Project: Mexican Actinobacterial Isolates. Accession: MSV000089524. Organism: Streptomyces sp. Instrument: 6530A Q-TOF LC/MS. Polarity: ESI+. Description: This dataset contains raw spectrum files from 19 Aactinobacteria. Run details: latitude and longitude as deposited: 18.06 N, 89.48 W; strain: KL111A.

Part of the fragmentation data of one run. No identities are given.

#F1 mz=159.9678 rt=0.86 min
141.9549 7
100.9266 9
97.9684 100
85.0296 15
72.9315 7
56.9434 32

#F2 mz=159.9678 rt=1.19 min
123.9964 7
100.9347 23
97.9686 100
96.9378 16
56.9419 31

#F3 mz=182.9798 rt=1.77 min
141.9585 5
137.9569 43
97.9686 100
56.9432 35

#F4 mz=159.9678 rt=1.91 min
117.9295 9
115.9832 13
113.0520 17
97.9675 100
96.0830 11
72.9315 11
56.9404 18
55.9451 36

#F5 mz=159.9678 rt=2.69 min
98.0789 5
97.9682 100
69.0688 28
56.9422 14

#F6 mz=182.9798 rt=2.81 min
141.9600 25
109.0939 25
97.9679 100
96.9438 11
67.9343 22
56.9430 7

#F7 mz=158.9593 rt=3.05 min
98.9561 32
98.3809 12
97.9693 100
95.0838 15

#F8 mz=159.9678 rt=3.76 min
139.9869 11
100.9299 12
98.9677 6
97.9700 100
57.0439 6
56.9425 9

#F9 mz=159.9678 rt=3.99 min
109.9551 26
100.9286 77
97.9667 95
56.9436 100

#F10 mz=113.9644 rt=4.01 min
98.0593 32
72.9332 49
55.9362 100

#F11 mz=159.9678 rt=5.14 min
97.9676 100
69.0712 8
56.9415 15

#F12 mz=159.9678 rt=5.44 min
100.9368 11
97.9690 100
96.9328 4
72.9365 5
69.0652 17
56.9418 60

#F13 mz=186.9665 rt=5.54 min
97.9633 47
96.9608 91
81.0655 27
58.0626 100

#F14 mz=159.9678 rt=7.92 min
114.9637 35
100.9323 17
97.9675 100
72.9844 30
56.9411 46

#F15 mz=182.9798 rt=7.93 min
99.0772 10
97.9678 100
95.0472 43
93.9754 28

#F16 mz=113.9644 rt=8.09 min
88.0351 6
73.7006 16
73.4229 7
72.9382 100
71.8049 14

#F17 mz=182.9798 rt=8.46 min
140.9515 16
97.9682 100
95.0129 16
80.9683 6

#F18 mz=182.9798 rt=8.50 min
165.0853 12
141.9709 25
105.0334 7
97.9688 100
90.9018 9
67.9303 14

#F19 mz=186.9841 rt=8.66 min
127.9157 31
127.0730 84
100.9342 48
96.9576 100

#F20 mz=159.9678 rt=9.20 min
97.9692 100
72.9349 4
71.9239 5
56.9407 29

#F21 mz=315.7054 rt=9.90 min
249.9737 11
246.7282 17
246.1301 13
202.1095 100
123.1142 9
102.0922 51
71.0837 42

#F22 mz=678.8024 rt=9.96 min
651.4636 15
606.2508 5
548.1689 8
471.1634 37
458.0676 4
220.8351 11
195.0038 5
148.0928 23
147.0952 100

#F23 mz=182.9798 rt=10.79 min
143.5697 4
97.9699 100
82.9405 17

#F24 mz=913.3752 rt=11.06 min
177.0769 58
159.0648 100
145.0287 18
129.0504 5
127.0408 80
97.0284 55
87.0415 10
57.0348 11

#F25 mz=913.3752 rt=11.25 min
177.0678 7
162.8660 6
159.0607 13
145.0462 12
127.0372 100
97.0269 7
85.0261 18
71.0465 10

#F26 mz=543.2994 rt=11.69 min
361.1526 10
310.1044 4
256.1192 22
225.1153 71
186.1591 5
125.0592 20
103.0362 11
89.0585 100
87.0398 17
69.0289 34

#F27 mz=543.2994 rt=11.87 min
380.1758 6
278.0430 8
244.0319 33
155.0638 9
133.0818 44
131.0682 56
89.0574 100
87.0471 16
85.0270 14

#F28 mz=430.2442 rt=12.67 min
242.1336 13
216.1220 100
159.0653 21
158.8991 5
144.0625 10
123.1200 14
115.0416 5
102.0868 8
101.0197 21
99.0421 4
84.0841 5
67.0517 11

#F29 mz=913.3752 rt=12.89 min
664.2159 10
177.0768 36
159.8631 4
159.0688 60
127.0407 35
101.0584 48
99.0385 17
97.0267 36
87.0426 100
85.0540 22
85.0302 62
69.0301 21
59.0509 73

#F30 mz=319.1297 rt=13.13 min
283.1154 12
268.0737 25
256.0978 31
255.1074 35
241.0903 100
226.0789 23
213.0945 5
206.0881 4
182.0900 20
175.0362 12
171.1011 15
153.0752 24
83.0074 10

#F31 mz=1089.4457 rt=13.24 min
621.3889 6
219.0894 9
159.0662 43
147.0612 45
144.8605 5
129.0504 5
127.0305 34
111.0394 100
109.0262 43
99.0358 58
85.0294 80
69.0353 26

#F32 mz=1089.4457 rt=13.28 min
1082.8518 4
883.3627 6
311.1114 13
177.0742 100
159.0647 22
145.8822 13
145.0494 29
141.0504 21
129.0523 6
109.0308 15
100.0461 20
99.0449 91
98.0269 30
85.0255 24
81.0354 32
69.0328 15

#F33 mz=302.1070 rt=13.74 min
257.2469 8
257.0676 4
256.0956 100
255.1103 8
241.0976 16
238.9287 6
228.0907 21
186.0811 8
172.0813 6
120.0415 35
95.0566 25

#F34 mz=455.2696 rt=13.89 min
411.2758 86
368.1934 35
352.2040 100
336.1597 24
336.1176 12
335.1861 60
334.2172 37
317.1523 27
296.0167 48
244.0711 26
197.8954 7
197.8724 5
185.0954 56
144.0351 27
127.0482 48
127.0268 41
126.0270 22
125.0158 51
60.0782 54
58.0720 42

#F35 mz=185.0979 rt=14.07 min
185.0963 81
157.0549 36
143.0248 36
142.0199 13
126.0238 100
82.0534 10
54.0202 16

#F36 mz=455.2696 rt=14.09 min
411.2687 14
352.2064 100
335.1825 29
334.1946 12
307.1850 4
185.0903 7
173.1263 8
149.0691 4
148.1006 14
127.0286 7
81.0696 8

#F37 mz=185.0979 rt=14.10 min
185.0981 63
126.0250 100
79.0554 29
65.0374 26

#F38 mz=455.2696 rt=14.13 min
411.2882 34
352.2070 100
335.1723 32
334.6876 5
317.1638 4
226.1795 9
185.1039 21
143.0203 5
127.0352 22
126.0241 6

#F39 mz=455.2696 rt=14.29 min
411.2702 34
361.1568 7
352.2059 100
335.1764 39
334.1873 13
307.1852 15
213.0807 19
195.1122 9
185.0910 9
144.0265 8
133.0622 8
127.0543 6
127.0290 8
126.0251 18
125.0250 6
113.0130 7
99.0066 14
60.0824 4

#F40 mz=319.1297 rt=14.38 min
284.0842 24
256.0925 100
255.1111 49
240.1795 31
213.0929 28
212.1137 65
210.0985 71
194.9788 5
181.1038 53
131.0849 24
83.0525 7
